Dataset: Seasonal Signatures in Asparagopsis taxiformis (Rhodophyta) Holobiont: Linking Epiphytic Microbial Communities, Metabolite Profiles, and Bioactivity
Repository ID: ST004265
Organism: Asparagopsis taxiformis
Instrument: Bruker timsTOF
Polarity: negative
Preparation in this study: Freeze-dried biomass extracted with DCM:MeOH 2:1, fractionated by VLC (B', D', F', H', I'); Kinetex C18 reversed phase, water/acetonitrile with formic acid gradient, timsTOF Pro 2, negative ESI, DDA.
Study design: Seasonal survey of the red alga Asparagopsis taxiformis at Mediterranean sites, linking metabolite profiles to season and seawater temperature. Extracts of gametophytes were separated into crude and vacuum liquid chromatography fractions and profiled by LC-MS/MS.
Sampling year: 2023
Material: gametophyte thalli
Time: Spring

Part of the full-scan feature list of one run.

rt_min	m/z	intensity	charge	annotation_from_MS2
11.11	677.551	7.7e4	1
11.11	311.296	6.4e4	-
11.11	655.459	1.4e4	-
11.11	216.834	8.7e3	-
11.11	729.628	5.8e3	1
11.11	537.394	4.5e3	-
11.11	127.002	4.3e3	-
11.11	218.832	4.3e3	-
11.11	700.608	4.2e3	-
11.11	654.606	4.1e3	1
11.11	755.529	3.2e3	1
11.14	450.297	1.6e4	-
11.14	705.581	6.7e3	1
11.14	570.332	3.2e3	-
11.17	680.621	4.9e4	1
11.17	740.642	1.8e4	1	C44H86NO7-
11.20	726.627	4.2e4	1	C43H84NO7-
11.20	434.310	2.9e4	1
11.20	337.312	1.7e4	1
11.20	391.359	6.7e3	1
11.20	343.021	4.2e3	-
11.22	716.598	4.1e4	1
11.22	510.225	7.2e3	1
11.22	693.414	3.0e3	-
11.30	320.999	5.4e3	-
11.30	483.326	4.4e3	-
11.33	460.344	5.2e3	-
11.33	302.989	4.5e3	-
11.35	353.344	9.0e4	1
11.37	282.281	4.7e4	1
11.37	672.275	9.7e3	1
11.40	686.310	2.5e5	1
11.40	496.283	4.0e3	-
11.40	391.022	4.0e3	-
11.40	298.240	3.0e3	-
11.42	700.326	8.5e4	1
11.42	676.281	2.1e4	1
11.42	516.289	9.1e3	1
11.42	640.304	5.5e3	1
11.42	476.276	5.0e3	1
